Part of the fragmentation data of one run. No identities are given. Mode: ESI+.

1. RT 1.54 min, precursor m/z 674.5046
mz = { 154.147,184.078,203.094,204.983,211.930,248.136,248.911,250.303,260.023,268.048,287.914,289.158,311.262,316.906,322.853,323.874,340.258,354.729,368.456,368.880,533.472,674.501 };
y = { 0.07,1.00,0.07,0.07,0.07,0.07,0.07,0.07,0.07,0.07,0.07,0.07,0.07,0.07,0.07,0.07,0.07,0.07,0.07,0.07,0.14,0.38 };

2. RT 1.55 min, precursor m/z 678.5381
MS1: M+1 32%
mz = { 86.098,184.080,678.540 };
y = { 0.01,1.00,0.39 };

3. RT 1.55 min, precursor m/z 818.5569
mz = { 60.083,125.000,156.092,184.080,638.336,677.581,678.540,759.480,801.590 };
y = { 0.02,0.02,0.02,1.00,0.02,0.19,0.70,0.03,0.02 };

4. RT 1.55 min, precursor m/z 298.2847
mz = { 61.012,75.029,97.030,136.066,145.037 };
y = { 0.04,0.02,0.02,1.00,0.01 };

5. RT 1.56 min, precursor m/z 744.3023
mz = { 86.099,136.067,184.080,603.560 };
y = { 0.01,0.02,1.00,0.10 };

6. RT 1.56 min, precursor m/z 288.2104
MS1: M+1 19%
mz = { 43.053,55.056,57.070,58.999,67.055,69.074,71.086,76.026,81.072,83.085,86.051,87.029,88.077,95.089,97.102,101.045,106.089,109.108,184.209,242.210,270.289,271.184 };
y = { 0.29,0.29,0.73,0.29,0.44,0.82,0.44,0.29,0.29,0.44,0.29,0.44,0.58,0.29,0.29,0.44,0.58,0.58,1.00,0.58,0.58,0.44 };

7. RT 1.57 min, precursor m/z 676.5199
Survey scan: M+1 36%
mz = { 86.100,184.080,535.487,676.520 };
y = { 0.02,1.00,0.02,0.35 };

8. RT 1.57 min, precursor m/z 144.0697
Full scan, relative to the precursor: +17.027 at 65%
mz = { 41.042,42.033,42.945,44.012,47.017,56.049,57.034,66.034,68.051,70.064,77.046,84.044,91.057,91.951,92.900,96.100,103.057,115.059,117.071,128.053,129.058,142.071 };
y = { 0.18,0.09,0.09,0.25,0.05,0.27,0.13,0.09,0.09,0.13,0.09,1.00,0.18,0.05,0.05,0.09,0.22,0.13,0.09,0.18,0.09,0.09 };

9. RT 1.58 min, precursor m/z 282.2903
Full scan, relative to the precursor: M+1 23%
mz = { 41.039,55.056,56.050,57.070,59.053,60.022,67.056,69.073,70.067,73.031,77.974,79.056,81.071,82.069,83.089,86.064,123.078,124.084,136.070,223.984,252.279,264.278 };
y = { 0.40,0.60,0.79,0.60,0.40,0.40,0.60,0.79,0.40,0.40,0.40,0.40,1.00,0.60,0.40,0.40,0.79,0.60,0.60,0.79,0.79,1.00 };

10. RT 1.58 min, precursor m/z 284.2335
mz = { 41.041,44.051,45.034,55.055,60.082,69.074,73.035,81.077,83.095,85.041,89.065,91.061,95.091,97.103,98.107,109.105,121.103,136.066,137.104,147.122,152.064,211.082 };
y = { 0.24,0.37,0.37,0.24,0.49,1.00,0.24,0.37,0.24,0.24,0.37,0.24,0.37,0.49,0.24,0.49,0.49,0.62,0.37,0.37,0.37,0.62 };

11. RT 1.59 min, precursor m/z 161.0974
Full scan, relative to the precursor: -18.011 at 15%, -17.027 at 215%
mz = { 41.040,56.050,84.046,144.067 };
y = { 0.07,0.11,1.00,0.03 };

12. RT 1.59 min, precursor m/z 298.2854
mz = { 61.012,75.029,97.030,136.066,145.035 };
y = { 0.05,0.02,0.02,1.00,0.01 };

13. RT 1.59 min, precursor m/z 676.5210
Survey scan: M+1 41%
mz = { 86.102,136.067,184.080,535.493,676.513 };
y = { 0.02,0.05,1.00,0.02,0.33 };

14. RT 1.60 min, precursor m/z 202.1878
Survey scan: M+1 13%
mz = { 43.019,44.050,57.072,62.061,62.950,67.055,67.995,68.942,69.055,70.067,77.048,79.056,81.072,84.086,85.069,102.094,102.943,123.125,124.045,126.128,157.094,202.187 };
y = { 0.07,0.10,0.10,0.38,0.03,0.07,0.03,0.03,0.03,0.03,0.03,0.03,0.10,0.10,0.10,1.00,0.07,0.07,0.07,0.07,0.07,0.14 };

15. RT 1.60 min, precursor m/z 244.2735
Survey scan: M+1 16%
mz = { 41.039,43.054,44.051,55.054,56.032,57.071,59.936,62.063,69.070,71.086,85.103,86.062,93.076,94.079,95.931,96.045,100.046,108.084,110.026,127.053,128.056,130.071 };
y = { 0.15,0.47,0.75,0.04,0.02,1.00,0.02,0.62,0.04,0.41,0.24,0.02,0.04,0.02,0.02,0.02,0.02,0.04,0.04,0.06,0.08,0.31 };

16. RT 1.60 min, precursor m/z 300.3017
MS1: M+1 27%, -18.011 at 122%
mz = { 43.056,55.055,56.051,57.070,60.045,63.007,67.058,69.070,71.088,79.056,81.072,82.068,83.088,95.089,97.106,121.101,136.064,137.075,138.068,252.281,264.278,282.290 };
y = { 0.08,0.05,0.10,0.05,0.05,0.04,0.06,0.07,0.05,0.05,0.17,0.06,0.06,0.05,0.04,0.04,1.00,0.04,0.05,0.13,0.12,0.27 };

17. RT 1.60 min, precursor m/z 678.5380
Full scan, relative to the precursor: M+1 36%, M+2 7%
mz = { 86.099,184.081,678.539 };
y = { 0.02,1.00,0.39 };

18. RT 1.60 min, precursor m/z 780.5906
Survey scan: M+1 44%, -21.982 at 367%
mz = { 184.081,678.539,780.588 };
y = { 0.57,0.01,1.00 };

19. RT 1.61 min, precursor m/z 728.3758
mz = { 86.098,125.005,184.079,545.477,587.526,669.475 };
y = { 0.02,0.01,1.00,0.01,0.03,0.03 };

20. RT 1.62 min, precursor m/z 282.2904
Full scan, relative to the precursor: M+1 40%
mz = { 41.042,55.059,56.051,57.072,58.925,59.053,60.044,67.058,69.073,71.086,73.031,79.056,82.064,83.091,91.053,93.076,95.089,101.061,136.069,262.262,264.276,282.293 };
y = { 0.23,0.23,0.47,0.23,0.23,0.23,0.23,0.36,0.47,0.23,0.36,0.47,0.23,0.36,0.23,0.23,0.23,0.36,1.00,0.36,0.72,0.86 };

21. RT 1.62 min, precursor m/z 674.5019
mz = { 184.081,229.217,235.768,246.807,295.055,298.104,299.141,305.192,307.719,309.358,311.269,312.123,313.049,313.990,349.270,384.993,449.075,533.485,542.714,583.663,620.187,674.496 };
y = { 1.00,0.05,0.05,0.05,0.02,0.05,0.02,0.02,0.02,0.02,0.09,0.02,0.02,0.02,0.05,0.05,0.05,0.09,0.05,0.05,0.05,0.33 };

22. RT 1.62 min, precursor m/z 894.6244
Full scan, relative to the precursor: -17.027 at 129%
mz = { 125.003,184.079,211.914,263.096,310.157,459.782,542.711,614.366,631.352,635.575,665.286,674.507,696.236,731.610,732.572,740.976,796.584,809.627,876.573,876.840,885.985,894.632 };
y = { 0.10,0.28,0.10,0.10,0.10,0.05,0.10,0.10,0.10,0.10,0.10,0.10,0.10,0.10,0.10,0.10,0.10,0.10,0.10,0.10,0.10,1.00 };

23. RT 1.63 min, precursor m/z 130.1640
mz = { 41.042,43.049,46.060,50.007,51.023,53.042,56.050,57.072,58.036,70.067,74.103,77.041,81.036,82.866,83.058,84.048,92.101,95.049,97.121,102.051,103.058,128.056 };
y = { 0.10,0.03,0.03,0.03,0.13,0.06,0.10,0.06,0.03,0.10,0.03,0.72,0.03,0.03,0.03,0.03,0.03,0.03,0.03,0.06,1.00,0.10 };

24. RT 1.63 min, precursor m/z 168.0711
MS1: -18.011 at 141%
mz = { 41.042,42.034,45.036,51.025,53.040,65.042,67.055,68.052,77.041,78.037,79.056,81.036,92.051,93.061,94.068,95.055,96.047,106.067,110.063,122.065,150.060,168.070 };
y = { 0.03,0.02,0.04,0.02,0.14,0.05,0.44,0.02,0.08,0.03,0.05,0.02,0.02,0.07,1.00,0.03,0.02,0.24,0.05,0.54,0.94,0.04 };

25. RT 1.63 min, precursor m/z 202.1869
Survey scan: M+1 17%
mz = { 41.039,44.051,45.035,48.054,57.072,58.069,59.048,60.036,62.060,67.054,81.073,83.091,84.083,85.068,94.071,102.095,112.038,122.062,138.066,150.055,172.905,202.187 };
y = { 0.02,0.06,0.04,0.02,0.08,0.04,0.04,0.02,0.20,0.04,0.04,0.04,0.10,0.18,0.06,1.00,0.04,0.04,0.04,0.06,0.04,0.04 };

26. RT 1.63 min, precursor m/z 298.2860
mz = { 61.012,75.028,97.028,136.065 };
y = { 0.05,0.02,0.01,1.00 };

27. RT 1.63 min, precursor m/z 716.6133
mz = { 136.065,184.078,265.261,280.280,575.529 };
y = { 0.18,0.59,0.01,0.01,1.00 };

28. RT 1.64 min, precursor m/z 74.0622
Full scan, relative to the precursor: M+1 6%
mz = { 40.879,41.027,42.034,42.826,43.018,43.137,44.050,45.034,46.065,47.394,48.075,51.319,53.017,54.001,56.050,56.865,57.034,58.031,59.038,59.546,72.046,74.062 };
y = { 0.01,0.08,0.54,0.01,0.64,0.01,0.32,0.39,0.31,0.01,0.01,0.01,0.04,0.08,1.00,0.02,0.90,0.12,0.15,0.01,0.02,0.26 };

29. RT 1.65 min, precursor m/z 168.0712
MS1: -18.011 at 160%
mz = { 41.041,42.035,45.036,53.042,65.039,67.054,77.041,78.037,79.056,81.036,93.058,94.067,95.053,106.066,110.063,122.062,123.058,138.060,148.044,150.059,168.074 };
y = { 0.02,0.01,0.02,0.10,0.10,0.42,0.11,0.02,0.08,0.01,0.05,1.00,0.02,0.20,0.02,0.63,0.01,0.02,0.02,0.97,0.02 };

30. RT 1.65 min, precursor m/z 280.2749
mz = { 55.056,56.050,57.071,58.074,65.044,67.053,74.064,79.059,81.073,85.070,89.063,94.069,95.095,101.059,106.069,121.030,122.067,134.102,149.026,150.028,201.052,202.061 };
y = { 0.05,0.05,0.20,0.07,0.05,0.05,0.05,0.05,0.07,0.05,0.05,0.13,0.05,0.07,0.05,0.07,0.07,0.05,0.85,1.00,0.07,0.14 };

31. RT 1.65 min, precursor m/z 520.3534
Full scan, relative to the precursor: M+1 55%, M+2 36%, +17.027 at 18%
mz = { 45.034,89.062,133.090,157.103,160.106,161.934,167.021,168.860,173.051,173.964,175.104,177.118,188.009,195.226,199.773,202.057,214.180,220.230,221.149,280.105,327.218,503.339 };
y = { 0.12,0.57,1.00,0.04,0.04,0.04,0.04,0.04,0.04,0.04,0.04,0.44,0.04,0.04,0.04,0.04,0.04,0.04,0.08,0.12,0.08,0.19 };

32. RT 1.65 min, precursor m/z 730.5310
mz = { 184.081 };
y = { 1.00 };

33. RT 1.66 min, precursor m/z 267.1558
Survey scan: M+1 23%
mz = { 57.076,72.049,81.046,88.080,98.985,100.078,101.060,118.089,122.074,123.086,124.090,137.084,139.103,150.079,166.101,167.100,192.116,209.150,221.147,237.144,239.163,267.157 };
y = { 0.04,0.04,0.60,0.05,0.20,0.04,0.05,0.04,1.00,0.32,0.14,0.04,0.07,0.04,0.04,0.07,0.05,0.31,0.07,0.19,0.17,0.17 };

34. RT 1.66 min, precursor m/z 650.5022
mz = { 48.039,95.085,184.079,209.148,311.130,318.330,326.887,329.028,335.921,339.301,340.335,341.178,342.240,343.221,345.417,346.952,349.196,432.181,436.239,447.343,503.856,632.376 };
y = { 0.02,0.02,1.00,0.02,0.02,0.01,0.02,0.01,0.01,0.01,0.02,0.01,0.01,0.01,0.01,0.01,0.01,0.02,0.02,0.02,0.02,0.02 };

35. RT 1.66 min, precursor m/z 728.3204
mz = { 86.098,125.002,184.079,587.529,669.479 };
y = { 0.02,0.01,1.00,0.02,0.02 };

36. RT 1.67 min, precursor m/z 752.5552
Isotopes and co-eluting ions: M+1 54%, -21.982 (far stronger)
mz = { 86.099,146.982,184.079,569.479,611.526,693.472,746.602,752.554 };
y = { 0.01,0.01,0.75,0.02,0.06,0.06,0.26,1.00 };

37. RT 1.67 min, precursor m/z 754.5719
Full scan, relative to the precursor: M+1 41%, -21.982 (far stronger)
mz = { 86.099,184.079,695.483,752.550,754.568 };
y = { 0.01,0.71,0.02,0.02,1.00 };

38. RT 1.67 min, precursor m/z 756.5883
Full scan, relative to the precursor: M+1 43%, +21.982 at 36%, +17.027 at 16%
mz = { 184.079,754.575,756.588 };
y = { 0.74,0.03,1.00 };

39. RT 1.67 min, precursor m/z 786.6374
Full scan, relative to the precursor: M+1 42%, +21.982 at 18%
mz = { 184.081,185.082,756.588,786.634 };
y = { 0.55,0.01,0.02,1.00 };

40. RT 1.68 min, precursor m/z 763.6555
mz = { 44.050,86.096,125.002,184.081,185.080,186.083,187.095,355.294,476.321,621.520,622.515,623.529,731.571,746.585,761.245 };
y = { 0.01,0.02,0.01,0.57,0.28,0.17,0.02,0.01,0.02,0.07,1.00,0.03,0.03,0.02,0.01 };

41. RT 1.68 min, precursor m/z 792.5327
mz = { 184.079,622.515,649.557,650.553,651.564,733.510,763.624,775.597 };
y = { 0.37,0.04,0.02,0.02,1.00,0.01,0.04,0.01 };

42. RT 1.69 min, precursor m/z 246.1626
mz = { 43.041,55.059,57.071,58.998,67.055,69.073,75.025,76.023,79.057,81.072,83.090,86.994,88.026,95.090,101.049,105.005,116.060,142.167,157.108,200.158,229.130,246.164 };
y = { 0.11,0.17,0.17,0.67,0.41,0.60,0.11,0.39,0.11,1.00,0.29,0.67,0.17,0.11,0.17,0.23,0.29,0.72,0.17,0.29,0.17,0.17 };

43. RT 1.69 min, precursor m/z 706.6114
mz = { 86.097,125.003,184.081,185.085,186.085 };
y = { 0.01,0.02,1.00,0.07,0.03 };

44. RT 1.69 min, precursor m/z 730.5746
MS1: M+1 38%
mz = { 184.081,730.571 };
y = { 1.00,0.76 };

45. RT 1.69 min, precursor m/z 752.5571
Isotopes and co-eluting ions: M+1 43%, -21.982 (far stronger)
mz = { 86.097,125.005,146.986,184.079,569.479,611.522,693.464,746.605,752.553 };
y = { 0.01,0.01,0.01,0.71,0.02,0.04,0.06,0.29,1.00 };

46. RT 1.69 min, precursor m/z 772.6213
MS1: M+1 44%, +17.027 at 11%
mz = { 184.079,758.599,772.617 };
y = { 0.74,1.00,0.58 };

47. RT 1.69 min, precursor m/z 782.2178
mz = { 86.097,184.079,185.082,723.523,772.617 };
y = { 0.02,1.00,0.02,0.01,0.13 };

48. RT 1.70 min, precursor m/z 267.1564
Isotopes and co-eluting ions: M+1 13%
mz = { 42.038,81.046,83.050,98.989,101.063,110.073,118.090,122.076,123.083,124.090,128.073,138.097,139.100,150.072,167.100,192.118,209.150,221.146,237.139,239.163,249.147,267.155 };
y = { 0.02,0.57,0.03,0.06,0.07,0.03,0.03,1.00,0.41,0.20,0.05,0.03,0.14,0.05,0.06,0.06,0.35,0.06,0.22,0.18,0.06,0.10 };

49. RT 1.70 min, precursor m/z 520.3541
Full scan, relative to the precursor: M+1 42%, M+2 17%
mz = { 45.033,87.051,89.063,131.074,133.088,144.990,150.870,151.826,165.131,169.090,170.834,177.120,179.902,221.155,253.094,265.181,309.206,366.327,415.269,416.057,459.290,503.325 };
y = { 0.21,0.06,0.90,0.06,1.00,0.03,0.03,0.03,0.03,0.03,0.03,0.40,0.03,0.09,0.06,0.06,0.06,0.06,0.06,0.06,0.06,0.26 };

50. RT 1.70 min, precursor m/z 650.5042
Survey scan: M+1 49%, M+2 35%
mz = { 86.100,95.085,125.000,149.991,153.142,184.079,317.844,408.222,420.953,509.476,650.499 };
y = { 0.04,0.02,0.02,0.02,0.02,1.00,0.02,0.02,0.02,0.02,0.19 };

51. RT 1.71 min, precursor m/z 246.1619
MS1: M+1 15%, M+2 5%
mz = { 44.050,55.058,57.072,58.995,67.055,69.073,70.030,73.013,74.008,76.023,81.072,83.087,86.994,88.022,90.045,101.042,105.002,115.059,116.054,123.123,142.163,200.148 };
y = { 0.09,0.09,0.18,0.59,0.54,0.35,0.09,0.09,0.18,0.27,1.00,0.49,0.44,0.14,0.09,0.14,0.18,0.09,0.23,0.09,0.91,0.18 };

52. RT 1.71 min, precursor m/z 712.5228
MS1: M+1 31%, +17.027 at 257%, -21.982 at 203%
mz = { 55.059,59.000,67.059,68.050,76.015,81.078,83.085,87.028,93.071,98.096,116.059,118.122,142.161,150.944,164.012,184.079,189.145,211.210,285.256,426.269,570.492,571.489 };
y = { 0.03,0.03,0.03,0.03,0.03,0.06,0.06,0.06,0.03,0.03,0.06,0.03,0.06,0.03,0.06,0.03,0.03,0.06,0.11,0.06,0.06,1.00 };

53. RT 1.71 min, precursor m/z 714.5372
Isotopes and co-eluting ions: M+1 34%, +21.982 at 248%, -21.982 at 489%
mz = { 89.060,184.077,280.263,285.246,286.258,306.292,319.283,427.262,452.275,478.304,531.460,571.506,572.501,573.507,655.469,714.546 };
y = { 0.03,0.22,0.02,0.03,0.02,0.02,0.02,0.02,0.02,0.02,0.02,0.09,0.02,1.00,0.02,0.20 };

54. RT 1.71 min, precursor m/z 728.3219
mz = { 86.099,125.001,184.079,573.507,587.525,669.471 };
y = { 0.01,0.02,1.00,0.02,0.03,0.03 };

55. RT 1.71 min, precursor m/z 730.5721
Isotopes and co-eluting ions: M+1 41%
mz = { 184.079,730.567 };
y = { 1.00,0.84 };

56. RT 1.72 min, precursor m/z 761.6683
mz = { 86.099,184.079,185.081,186.081,758.598 };
y = { 0.01,1.00,0.11,0.03,0.70 };

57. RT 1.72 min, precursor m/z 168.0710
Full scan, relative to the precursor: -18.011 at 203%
mz = { 41.041,42.038,45.034,53.040,65.042,67.055,77.040,78.033,79.056,81.038,93.061,94.068,95.049,104.053,106.070,110.061,122.064,123.072,148.044,149.079,150.062,168.072 };
y = { 0.02,0.01,0.01,0.10,0.09,0.48,0.06,0.01,0.06,0.05,0.03,1.00,0.01,0.01,0.20,0.02,0.63,0.02,0.03,0.01,0.92,0.04 };

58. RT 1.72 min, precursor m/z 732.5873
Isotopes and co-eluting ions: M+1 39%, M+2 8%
mz = { 184.081,732.587 };
y = { 1.00,0.85 };

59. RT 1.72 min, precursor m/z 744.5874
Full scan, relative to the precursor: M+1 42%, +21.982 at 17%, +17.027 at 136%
mz = { 86.099,184.079,603.559,732.587,744.587 };
y = { 0.02,1.00,0.06,0.57,0.92 };

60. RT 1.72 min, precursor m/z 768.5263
mz = { 86.100,104.111,162.959,184.079,340.301,361.299,585.518,603.559,625.539,626.551,627.561,709.447,744.587 };
y = { 0.03,0.01,0.01,0.82,0.01,0.01,0.01,0.08,0.03,0.03,0.39,0.04,1.00 };

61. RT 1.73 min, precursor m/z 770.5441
mz = { 86.100,162.954,184.077,185.080,627.551,629.577,709.455,711.478,759.607,768.253,768.588 };
y = { 0.03,0.02,1.00,0.02,0.05,0.06,0.01,0.08,0.01,0.01,0.05 };

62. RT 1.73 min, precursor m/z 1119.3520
mz = { 144.981,166.904,184.081,197.933,200.254,206.143,209.000,219.220,227.173,340.065,342.683,350.432,351.983,711.466,726.536,752.531,753.549,770.592,776.537,865.176,896.583,936.627 };
y = { 0.08,0.08,0.27,0.04,0.04,0.04,0.04,0.04,0.04,0.04,0.04,0.04,0.04,0.08,0.08,0.08,0.12,1.00,0.08,0.08,0.08,0.08 };

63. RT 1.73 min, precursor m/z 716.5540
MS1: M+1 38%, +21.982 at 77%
mz = { 86.099,184.079,575.529,716.555 };
y = { 0.01,0.43,1.00,0.22 };

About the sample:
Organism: Homo sapiens
Mass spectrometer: ABI Sciex 6600 TripleTOF
Genotype: YEATS9 knockdown
Material: breast cancer cells
Strain: MCF-7
Run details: sample source: MCF-7 cell; chromatography: Reversed phase; ACQUITY UPLC BEH Amide (100 x 2.1mm,1.7um)
Title: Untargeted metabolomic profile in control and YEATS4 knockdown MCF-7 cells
